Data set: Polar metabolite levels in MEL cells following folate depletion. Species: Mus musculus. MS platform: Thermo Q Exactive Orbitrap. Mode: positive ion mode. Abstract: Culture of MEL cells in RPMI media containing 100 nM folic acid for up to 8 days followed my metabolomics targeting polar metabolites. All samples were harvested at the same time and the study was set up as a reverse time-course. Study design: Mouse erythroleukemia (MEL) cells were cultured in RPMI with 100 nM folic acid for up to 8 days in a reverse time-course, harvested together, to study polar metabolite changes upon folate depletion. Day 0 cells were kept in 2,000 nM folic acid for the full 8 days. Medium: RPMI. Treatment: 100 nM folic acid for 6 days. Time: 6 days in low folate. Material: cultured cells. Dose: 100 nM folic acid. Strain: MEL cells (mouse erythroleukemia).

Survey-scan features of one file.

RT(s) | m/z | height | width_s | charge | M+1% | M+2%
1148 | 823.294 | 3.7e5 | 13 | - | - | -
1148 | 404.886 | 3.6e5 | 28 | - | - | -
1148 | 686.330 | 3.6e5 | 23 | 2 | 71 | -
1148 | 572.821 | 3.6e5 | 10 | - | - | -
1148 | 728.321 | 3.6e5 | 23 | - | - | -
1148 | 870.702 | 3.4e5 | 27 | - | - | -
1148 | 762.765 | 3.2e5 | 14 | - | - | -
1148 | 579.864 | 2.9e5 | 24 | - | - | -
1148 | 633.348 | 2.7e5 | 16 | - | - | -
1148 | 888.738 | 2.6e5 | 21 | - | - | -
1148 | 843.301 | 2.6e5 | 7 | - | - | -
1148 | 447.347 | 2.3e5 | 5 | - | - | -
1148 | 972.720 | 2.0e5 | 9 | - | - | -
1148 | 498.830 | 2.0e5 | 9 | - | - | -
1148 | 144.982 | 2.0e5 | 6 | - | - | -
1148 | 509.348 | 1.9e5 | 10 | - | - | -
1148 | 890.709 | 1.5e5 | 6 | - | - | -
1148 | 360.890 | 1.1e5 | 4 | - | - | -
1148 | 398.840 | 1.1e5 | 6 | - | - | -
1148 | 396.848 | 9.4e4 | 4 | - | - | -
1148 | 504.849 | 9.3e4 | 11 | - | - | -
1148 | 456.366 | 7.9e4 | 14 | - | - | -
1148 | 100.752 | 7.6e4 | 10 | - | - | -
1148 | 442.875 | 9.2e4 | 6 | - | - | -
1149 | 875.774 | 7.4e5 | 21 | 1 | 19 | -
1149 | 687.801 | 7.2e5 | 26 | - | - | -
1149 | 499.827 | 7.2e5 | 17 | - | - | -
1149 | 393.863 | 6.8e5 | 16 | - | - | -
1149 | 917.767 | 6.3e5 | 20 | - | - | -
1149 | 354.895 | 6.2e5 | 26 | - | - | -
1149 | 950.738 | 6.1e5 | 23 | - | - | -
1149 | 886.764 | 5.9e5 | 23 | - | - | -
1149 | 855.765 | 5.0e5 | 13 | - | - | -
1149 | 455.864 | 5.0e5 | 28 | - | - | -
1149 | 897.756 | 4.7e5 | 21 | - | - | -
1149 | 759.321 | 4.4e5 | 4 | - | - | -
1149 | 990.758 | 4.4e5 | 23 | - | - | -
1149 | 621.855 | 4.3e5 | 26 | - | - | -
1149 | 747.829 | 3.7e5 | 18 | - | - | -
1149 | 705.837 | 3.4e5 | 28 | - | - | -
1149 | 666.321 | 3.3e5 | 13 | - | - | -
1149 | 602.348 | 3.1e5 | 23 | - | - | -
1149 | 298.922 | 2.9e5 | 11 | - | - | -
1149 | 675.338 | 2.9e5 | 18 | - | - | -
1149 | 624.329 | 2.8e5 | 17 | - | - | -
1149 | 572.850 | 2.5e5 | 27 | - | - | -
1149 | 689.774 | 2.5e5 | 11 | - | - | -
1149 | 488.869 | 2.4e5 | 27 | - | - | -
1149 | 976.665 | 2.2e5 | 16 | - | - | -
1149 | 542.321 | 2.1e5 | 10 | 2 | 55 | -
1149 | 532.832 | 1.8e5 | 24 | - | - | -
1149 | 357.908 | 1.8e5 | 13 | - | - | -
1149 | 487.366 | 1.8e5 | 4 | - | - | -
1149 | 562.330 | 1.5e5 | 6 | - | - | -
1149 | 546.793 | 1.4e5 | 18 | - | - | -
1149 | 77.643 | 1.4e5 | 16 | - | - | -
1149 | 72.758 | 1.4e5 | 14 | - | - | -
1149 | 70.316 | 1.4e5 | 17 | - | - | -
1149 | 433.882 | 1.3e5 | 3 | - | - | -
1149 | 75.200 | 1.3e5 | 18 | - | - | -
1149 | 467.357 | 1.3e5 | 16 | 2 | 81 | -
1149 | 73.196 | 1.2e5 | 23 | - | - | -
1149 | 77.642 | 1.1e5 | 24 | - | - | -
1149 | 73.195 | 1.1e5 | 26 | - | - | -
1149 | 423.880 | 1.1e5 | 21 | - | - | -
1149 | 250.891 | 1.1e5 | 5 | - | - | -
1149 | 414.270 | 7.3e4 | 6 | - | - | -
1149 | 302.905 | 7.2e4 | 6 | - | - | -
1149 | 436.356 | 8.2e4 | 18 | - | - | -
1150 | 603.819 | 7.3e5 | 23 | - | - | -
1150 | 656.801 | 6.5e5 | 24 | - | - | -
1150 | 413.873 | 6.2e5 | 13 | - | - | -
1150 | 954.684 | 5.3e5 | 20 | - | - | -
1150 | 932.702 | 4.8e5 | 21 | - | - | -
1150 | 444.873 | 4.2e5 | 11 | - | - | -
1150 | 413.859 | 4.1e5 | 13 | - | - | -
1150 | 793.766 | 3.8e5 | 21 | - | - | -
1150 | 613.338 | 3.7e5 | 14 | - | - | -
1150 | 781.303 | 3.6e5 | 13 | - | - | -
1150 | 896.285 | 3.4e5 | 11 | - | - | -
1150 | 877.746 | 3.2e5 | 17 | - | - | -
1150 | 360.877 | 3.1e5 | 16 | - | - | -
1150 | 846.747 | 3.0e5 | 7 | - | - | -
1150 | 908.746 | 2.9e5 | 16 | - | - | -
1150 | 865.285 | 2.9e5 | 20 | - | - | -
1150 | 792.294 | 2.8e5 | 16 | - | - | -
1150 | 930.728 | 2.8e5 | 7 | - | - | -
1150 | 970.746 | 2.2e5 | 10 | - | - | -
1150 | 91.743 | 1.8e5 | 6 | - | - | -
1150 | 803.284 | 1.7e5 | 9 | - | - | -
1150 | 307.896 | 1.6e5 | 7 | - | - | -
1150 | 801.312 | 1.5e5 | 16 | - | - | -
1150 | 584.312 | 1.1e5 | 6 | - | - | -
1150 | 82.089 | 1.0e5 | 6 | - | - | -
1150 | 425.365 | 9.0e4 | 11 | - | - | -
1151 | 426.868 | 3.5e5 | 24 | - | - | -
1152 | 550.837 | 7.3e5 | 26 | - | - | -
1152 | 234.905 | 6.9e5 | 31 | - | - | -
1152 | 553.814 | 6.8e5 | 21 | 1 | 43 | -
1152 | 583.810 | 5.9e5 | 24 | - | - | -
1152 | 488.839 | 5.9e5 | 13 | - | - | -
1152 | 128.914 | 5.7e5 | 17 | - | - | -
1152 | 571.850 | 5.4e5 | 24 | - | - | -
1152 | 823.796 | 5.2e5 | 13 | - | - | -
1152 | 778.829 | 5.1e5 | 27 | - | - | -
1152 | 637.796 | 5.0e5 | 24 | - | - | -
1152 | 770.312 | 4.3e5 | 20 | - | - | -
1152 | 837.728 | 3.7e5 | 10 | - | - | -
1152 | 711.755 | 3.5e5 | 7 | - | - | -
1152 | 274.897 | 3.2e5 | 3 | - | - | -
1152 | 815.747 | 3.0e5 | 23 | - | - | -
1152 | 413.265 | 3.0e5 | 21 | - | - | -
1152 | 700.766 | 3.0e5 | 16 | - | - | -
1152 | 708.312 | 3.0e5 | 13 | - | - | -
1152 | 761.294 | 2.9e5 | 9 | - | - | -
1152 | 750.302 | 2.7e5 | 16 | - | - | -
1152 | 374.857 | 2.2e5 | 20 | - | - | -
1152 | 102.974 | 2.0e5 | 24 | - | - | -
1152 | 464.856 | 1.8e5 | 26 | - | - | -
1152 | 234.821 | 1.7e5 | 27 | - | - | -
1152 | 175.119 | 1.1e5 | 27 | - | - | -
1152 | 478.348 | 1.0e5 | 3 | - | - | -
1152 | 463.872 | 9.9e4 | 10 | - | - | -
1152 | 498.356 | 1.1e5 | 11 | - | - | -
1153 | 615.813 | 3.4e5 | 26 | - | - | -
1153 | 644.339 | 3.4e5 | 18 | - | - | -
1153 | 739.312 | 2.9e5 | 18 | - | - | -
1153 | 907.777 | 2.8e5 | 24 | - | - | -
1153 | 274.925 | 2.4e5 | 6 | - | - | -
1153 | 675.839 | 2.3e5 | 9 | - | - | -
1153 | 717.330 | 2.2e5 | 24 | - | - | -
1153 | 356.913 | 1.7e5 | 7 | - | - | -
1153 | 254.932 | 1.2e5 | 6 | - | - | -
1153 | 434.856 | 8.3e4 | 4 | - | - | -
1153 | 356.897 | 7.1e4 | 6 | - | - | -
1154 | 360.922 | 6.9e4 | 9 | - | - | -
1155 | 842.802 | 7.2e5 | 21 | - | - | -
1155 | 466.840 | 6.5e5 | 20 | 1 | 13 | -
1155 | 442.900 | 5.2e5 | 27 | - | - | -
1155 | 848.719 | 4.7e5 | 20 | - | - | -
1155 | 317.916 | 3.0e5 | 7 | - | - | -
1155 | 371.882 | 2.1e5 | 14 | - | - | -
1155 | 728.822 | 1.9e5 | 11 | - | - | -
1155 | 784.746 | 1.6e5 | 7 | - | - | -
1155 | 540.850 | 1.5e5 | 6 | - | - | -
1155 | 949.268 | 1.4e5 | 7 | - | - | -
1155 | 549.367 | 9.6e4 | 8 | - | - | -
1155 | 319.894 | 9.1e4 | 4 | - | - | -
1155 | 414.375 | 7.1e4 | 6 | - | - | -
1155 | 316.905 | 7.1e4 | 7 | - | - | -
1155 | 440.829 | 6.5e4 | 6 | - | - | -
1155 | 332.868 | 6.2e4 | 4 | - | - | -
1155 | 531.329 | 5.9e4 | 4 | - | - | -
1156 | 297.921 | 5.1e5 | 31 | - | - | -
1156 | 717.831 | 4.6e5 | 17 | 1 | 26 | -
1156 | 128.993 | 4.5e5 | 10 | - | - | -
1156 | 677.813 | 3.9e5 | 21 | 1 | 48 | -
1156 | 854.294 | 2.9e5 | 14 | - | - | -
1156 | 528.887 | 2.9e5 | 24 | - | - | -
1156 | 506.873 | 2.5e5 | 17 | - | - | -
1156 | 656.832 | 2.4e5 | 9 | - | - | -
1156 | 509.348 | 2.4e5 | 10 | - | - | -
1156 | 591.358 | 2.1e5 | 7 | - | - | -
1156 | 677.311 | 1.9e5 | 17 | - | - | -
1156 | 773.754 | 1.8e5 | 9 | - | - | -
1156 | 876.275 | 1.8e5 | 9 | - | - | -
1156 | 537.874 | 1.7e5 | 12 | - | - | -
1156 | 695.850 | 1.7e5 | 7 | - | - | -
1156 | 235.013 | 1.4e5 | 17 | - | - | -
1156 | 360.890 | 1.2e5 | 6 | - | - | -
1156 | 318.919 | 1.2e5 | 10 | - | - | -
1156 | 700.795 | 1.0e5 | 7 | - | - | -
1156 | 274.790 | 8.6e4 | 9 | - | - | -
1156 | 261.130 | 8.3e4 | 6 | - | - | -
1156 | 500.329 | 7.7e4 | 6 | - | - | -
1156 | 462.877 | 7.0e4 | 7 | - | - | -
1156 | 441.298 | 5.8e4 | 4 | - | - | -
1156 | 422.870 | 5.6e4 | 7 | - | - | -
1158 | 517.865 | 5.4e5 | 23 | - | - | -
1158 | 835.756 | 3.2e5 | 7 | - | - | -
1158 | 549.868 | 2.8e5 | 7 | 1 | 38 | -
1158 | 316.920 | 2.8e5 | 4 | - | - | -
1158 | 250.949 | 2.4e5 | 14 | - | - | -
1158 | 484.843 | 2.2e5 | 30 | - | - | -
1158 | 128.964 | 2.0e5 | 11 | - | - | -
1158 | 795.738 | 1.4e5 | 6 | - | - | -
1158 | 256.058 | 1.2e5 | 3 | - | - | -
1158 | 498.857 | 1.1e5 | 13 | - | - | -
1158 | 166.975 | 1.1e5 | 14 | - | - | -
1158 | 446.813 | 1.1e5 | 6 | - | - | -
1158 | 528.834 | 1.1e5 | 4 | - | - | -
1158 | 275.034 | 8.3e4 | 6 | - | - | -
1158 | 445.848 | 6.4e4 | 3 | - | - | -
1158 | 526.831 | 6.1e4 | 8 | - | - | -
1159 | 169.949 | 5.4e5 | 36 | - | - | -
1159 | 128.914 | 4.8e5 | 14 | - | - | -
1159 | 212.032 | 2.9e5 | 37 | - | - | -
1159 | 274.925 | 2.1e5 | 6 | - | - | -
1159 | 91.743 | 1.7e5 | 13 | - | - | -
1159 | 770.812 | 1.6e5 | 10 | - | - | -
1159 | 529.357 | 1.6e5 | 9 | - | - | -
1159 | 414.849 | 1.6e5 | 7 | - | - | -
1159 | 316.188 | 1.5e5 | 4 | - | - | -
1159 | 480.821 | 9.7e4 | 20 | - | - | -
1159 | 542.821 | 6.7e4 | 6 | - | - | -
1159 | 296.051 | 5.6e4 | 7 | - | - | -
1159 | 340.854 | 5.6e4 | 4 | - | - | -
1159 | 507.375 | 5.3e4 | 3 | - | - | -
1159 | 398.872 | 7.8e4 | 17 | - | - | -
1160 | 823.295 | 2.5e5 | 4 | - | - | -
1160 | 812.805 | 1.8e5 | 7 | - | - | -
1160 | 929.758 | 1.2e5 | 6 | - | - | -
1160 | 560.357 | 1.2e5 | 10 | - | - | -
1160 | 425.365 | 1.2e5 | 4 | - | - | -
1160 | 217.104 | 1.2e5 | 6 | - | - | -
1160 | 634.849 | 1.0e5 | 9 | - | - | -
1160 | 498.830 | 9.9e4 | 6 | - | - | -
1160 | 263.146 | 9.2e4 | 4 | - | - | -
1160 | 319.895 | 7.3e4 | 4 | - | - | -
1160 | 334.865 | 6.8e4 | 9 | - | - | -
1162 | 202.922 | 3.3e5 | 51 | - | - | -
1162 | 274.898 | 3.1e5 | 3 | - | - | -
1162 | 234.902 | 2.3e5 | 11 | - | - | -
1162 | 274.926 | 2.1e5 | 6 | - | - | -
1162 | 885.794 | 2.1e5 | 6 | - | - | -
1162 | 162.953 | 2.0e5 | 21 | - | - | -
1162 | 129.003 | 1.9e5 | 4 | - | - | -
1162 | 656.831 | 1.4e5 | 6 | - | - | -
1162 | 127.970 | 1.1e5 | 6 | - | - | -
1162 | 487.366 | 8.4e4 | 6 | - | - | -
1162 | 531.815 | 8.2e4 | 7 | - | - | -
1162 | 443.838 | 6.1e4 | 6 | - | - | -
1162 | 252.025 | 6.1e4 | 9 | - | - | -
1163 | 128.961 | 3.4e5 | 7 | - | - | -
1163 | 286.928 | 2.2e5 | 26 | - | - | -
1163 | 226.936 | 1.5e5 | 19 | - | - | -
1163 | 136.950 | 1.1e5 | 17 | - | - | -
1163 | 593.807 | 9.6e4 | 6 | - | - | -
1163 | 549.367 | 8.7e4 | 4 | - | - | -
1163 | 378.905 | 8.6e4 | 23 | - | - | -
1163 | 226.905 | 7.6e4 | 6 | - | - | -
1163 | 338.886 | 5.2e4 | 7 | - | - | -
1165 | 128.961 | 2.9e5 | 10 | - | - | -
1165 | 186.944 | 2.4e5 | 27 | - | - | -
1165 | 358.880 | 1.4e5 | 17 | - | - | -
1165 | 528.833 | 8.8e4 | 4 | - | - | -
1165 | 272.915 | 7.0e4 | 14 | - | - | -
1165 | 173.078 | 5.6e4 | 11 | - | - | -
1166 | 250.933 | 6.7e4 | 6 | - | - | -
1166 | 464.843 | 6.7e4 | 10 | - | - | -
1168 | 206.943 | 3.0e5 | 19 | - | - | -
1168 | 180.964 | 3.0e5 | 23 | - | - | -
1168 | 253.923 | 5.9e4 | 13 | - | - | -
1169 | 484.895 | 4.4e5 | 46 | 1 | 8 | -
1169 | 78.956 | 2.4e5 | 6 | - | - | -
1169 | 128.943 | 1.1e5 | 6 | - | - | -
1169 | 128.938 | 7.8e4 | 7 | - | - | -
1169 | 550.815 | 7.3e4 | 9 | - | - | -
1169 | 241.154 | 5.5e4 | 22 | - | - | -
1170 | 608.776 | 9.5e4 | 10 | - | - | -
1170 | 217.105 | 6.7e4 | 13 | - | - | -
1170 | 91.743 | 6.2e4 | 9 | - | - | -
1170 | 226.180 | 5.6e4 | 35 | - | - | -
1172 | 128.949 | 4.0e5 | 4 | - | - | -
1172 | 568.784 | 1.9e5 | 12 | - | - | -
1172 | 608.802 | 1.1e5 | 10 | - | - | -
1172 | 692.784 | 1.0e5 | 10 | - | - | -
1172 | 648.821 | 9.8e4 | 12 | - | - | -
1172 | 674.748 | 9.0e4 | 10 | - | - | -
1172 | 652.765 | 7.9e4 | 9 | - | - | -
1172 | 732.802 | 6.5e4 | 10 | - | - | -
1172 | 464.818 | 5.9e4 | 7 | - | - | -
1172 | 291.887 | 5.6e4 | 9 | - | - | -
1173 | 396.848 | 7.1e5 | 10 | - | - | -
1173 | 440.838 | 2.4e5 | 10 | - | - | -
1173 | 564.838 | 1.2e5 | 12 | - | - | -
1173 | 586.821 | 1.0e5 | 10 | - | - | -
1173 | 630.784 | 9.4e4 | 12 | - | - | -
1173 | 714.766 | 7.5e4 | 9 | - | - | -
1173 | 129.002 | 5.6e4 | 6 | - | - | -
1174 | 462.820 | 4.4e5 | 10 | 1 | 5 | -
1174 | 502.812 | 2.0e5 | 10 | 1 | 5 | 7
1174 | 546.803 | 1.0e5 | 10 | - | - | -
1175 | 418.856 | 3.4e5 | 11 | 1 | 4 | 8
1175 | 396.874 | 2.4e5 | 10 | 1 | 3 | -
1175 | 542.857 | 2.1e5 | 11 | 1 | 5 | 13
1175 | 502.838 | 2.1e5 | 9 | - | - | -
1175 | 480.856 | 1.8e5 | 10 | - | - | -
1175 | 524.820 | 1.4e5 | 10 | - | - | -
1175 | 670.803 | 9.0e4 | 10 | - | - | -
1175 | 328.881 | 5.8e4 | 9 | - | - | -
1175 | 156.150 | 5.3e4 | 22 | - | - | -
1175 | 258.110 | 5.3e4 | 4 | - | - | -
1176 | 312.892 | 5.5e5 | 10 | 1 | 3 | -
1176 | 268.902 | 2.5e5 | 10 | - | - | -
1176 | 224.912 | 2.1e5 | 12 | - | - | -
1176 | 228.910 | 1.5e5 | 13 | - | - | -
1176 | 292.882 | 1.4e5 | 10 | - | - | -
1176 | 584.758 | 1.3e5 | 7 | - | - | -
1176 | 518.787 | 1.1e5 | 7 | - | - | -
1176 | 496.830 | 8.8e4 | 9 | - | - | -
1176 | 500.869 | 8.3e4 | 8 | - | - | -
1176 | 668.741 | 7.8e4 | 6 | - | - | -
1176 | 374.892 | 7.0e4 | 12 | - | - | -
1176 | 330.876 | 6.8e4 | 9 | - | - | -
1176 | 284.867 | 6.3e4 | 10 | - | - | -
1176 | 686.775 | 5.9e4 | 6 | - | - | -
1176 | 518.812 | 7.7e4 | 8 | - | - | -
1178 | 412.822 | 2.9e5 | 7 | - | - | -
1178 | 478.794 | 2.4e5 | 8 | - | - | -
1178 | 374.827 | 7.6e4 | 8 | - | - | -
1178 | 540.794 | 6.6e4 | 9 | - | - | -
1178 | 562.777 | 5.5e4 | 6 | - | - | -
1178 | 434.830 | 1.3e5 | 9 | - | - | -
1179 | 558.831 | 1.3e5 | 10 | - | - | -
1179 | 222.917 | 1.3e5 | 12 | - | - | -
1179 | 456.812 | 1.2e5 | 8 | - | - | -
1179 | 352.845 | 7.2e4 | 8 | - | - | -
1179 | 196.938 | 7.1e4 | 12 | - | - | -
1179 | 580.812 | 6.6e4 | 9 | - | - | -
1179 | 600.732 | 6.5e4 | 7 | - | - | -
1179 | 350.848 | 4.4e5 | 9 | - | - | -
1179 | 372.829 | 4.2e5 | 9 | - | - | -
1179 | 328.866 | 3.5e5 | 9 | - | - | -
1179 | 412.848 | 1.2e5 | 10 | - | - | -
1179 | 534.760 | 5.8e4 | 7 | - | - | -
1181 | 388.803 | 3.6e5 | 9 | 1 | 2 | 20
1181 | 428.796 | 2.2e5 | 7 | - | - | -
1181 | 80.954 | 2.0e5 | 22 | - | - | -
1181 | 244.883 | 1.9e5 | 15 | - | - | -
1181 | 494.768 | 1.8e5 | 6 | - | - | -
1181 | 510.742 | 1.6e5 | 7 | - | - | -
1181 | 574.805 | 1.4e5 | 10 | - | - | -
1181 | 218.896 | 1.1e5 | 10 | - | - | -
1181 | 472.786 | 9.5e4 | 6 | - | - | -
1181 | 240.886 | 7.6e4 | 9 | - | - | -
1181 | 304.862 | 7.0e4 | 9 | - | - | -
1181 | 122.945 | 6.2e4 | 12 | - | - | -
1181 | 534.786 | 6.2e4 | 6 | - | - | -
1181 | 100.112 | 5.6e4 | 32 | - | - | -
1181 | 616.705 | 5.4e4 | 6 | - | - | -
1181 | 430.794 | 5.3e4 | 7 | - | - | -
1181 | 596.786 | 5.2e4 | 7 | - | - | -
1181 | 450.804 | 1.4e5 | 6 | - | - | -
1181 | 488.760 | 8.4e4 | 9 | - | - | -
1182 | 156.945 | 1.8e5 | 17 | - | - | -
1182 | 178.903 | 1.2e5 | 19 | - | - | -
1182 | 284.876 | 1.1e5 | 10 | - | - | -
1182 | 512.804 | 1.0e5 | 7 | - | - | -
1182 | 368.819 | 8.6e4 | 10 | - | - | -
1182 | 612.759 | 7.8e4 | 10 | - | - | -
1182 | 550.760 | 7.0e4 | 9 | - | - | -
1182 | 366.821 | 3.9e5 | 10 | - | - | -
1182 | 428.822 | 1.6e5 | 10 | - | - | -
1182 | 444.770 | 1.4e5 | 9 | - | - | -
1182 | 306.883 | 1.1e5 | 10 | - | - | -
1184 | 344.839 | 4.6e5 | 13 | 1 | 5 | -
1184 | 404.777 | 2.9e5 | 10 | 1 | 4 | 32
1184 | 590.779 | 1.6e5 | 12 | - | - | -
1184 | 466.778 | 1.6e5 | 10 | 1 | 5 | 24
1184 | 160.908 | 1.4e5 | 13 | - | - | -
1184 | 528.779 | 1.3e5 | 10 | - | - | -
1184 | 526.716 | 1.1e5 | 9 | - | - | -
1184 | 182.925 | 6.4e4 | 17 | - | - | -
1184 | 202.917 | 5.8e4 | 12 | - | - | -
1184 | 750.671 | 5.3e4 | 7 | - | - | -
1185 | 628.734 | 9.7e4 | 10 | - | - | -
1185 | 218.891 | 5.1e4 | 7 | - | - | -
1186 | 238.891 | 1.6e5 | 20 | - | - | -
1186 | 164.897 | 1.3e5 | 23 | - | - | -
1186 | 542.690 | 1.3e5 | 10 | - | - | -
1186 | 460.745 | 1.2e5 | 10 | - | - | -
1186 | 346.837 | 1.1e5 | 13 | - | - | -
1186 | 234.870 | 9.2e4 | 12 | - | - | -
1186 | 446.794 | 9.1e4 | 13 | - | - | -
1186 | 506.796 | 8.5e4 | 12 | - | - | -
1186 | 728.690 | 8.2e4 | 9 | - | - | -
1186 | 766.644 | 7.4e4 | 10 | - | - | -
1186 | 406.840 | 7.4e4 | 10 | - | - | -
1186 | 172.116 | 6.6e4 | 25 | - | - | -
1186 | 592.777 | 5.2e4 | 9 | - | - | -
1187 | 382.795 | 7.1e5 | 12 | 1 | 3 | 32
1187 | 444.796 | 3.3e5 | 13 | - | - | -
1187 | 482.752 | 2.1e5 | 13 | - | - | -
1188 | 322.857 | 4.3e5 | 19 | - | - | -
1188 | 420.751 | 3.8e5 | 14 | - | - | -
1188 | 606.753 | 3.1e5 | 15 | - | - | -
1188 | 176.867 | 2.6e5 | 9 | - | - | -
1188 | 544.753 | 2.5e5 | 13 | 1 | 9 | 34
1188 | 644.708 | 2.4e5 | 13 | - | - | -
1188 | 582.708 | 1.6e5 | 13 | - | - | -
1188 | 520.709 | 1.5e5 | 14 | - | - | -
1188 | 476.718 | 1.3e5 | 10 | - | - | -
1188 | 608.751 | 1.2e5 | 15 | - | - | -
1188 | 422.749 | 1.2e5 | 14 | - | - | -
1188 | 744.664 | 1.1e5 | 16 | - | - | -
1188 | 504.735 | 1.1e5 | 10 | - | - | -
1188 | 324.855 | 1.1e5 | 20 | - | - | -
1188 | 566.733 | 1.0e5 | 13 | - | - | -
1188 | 320.836 | 1.0e5 | 20 | - | - | -
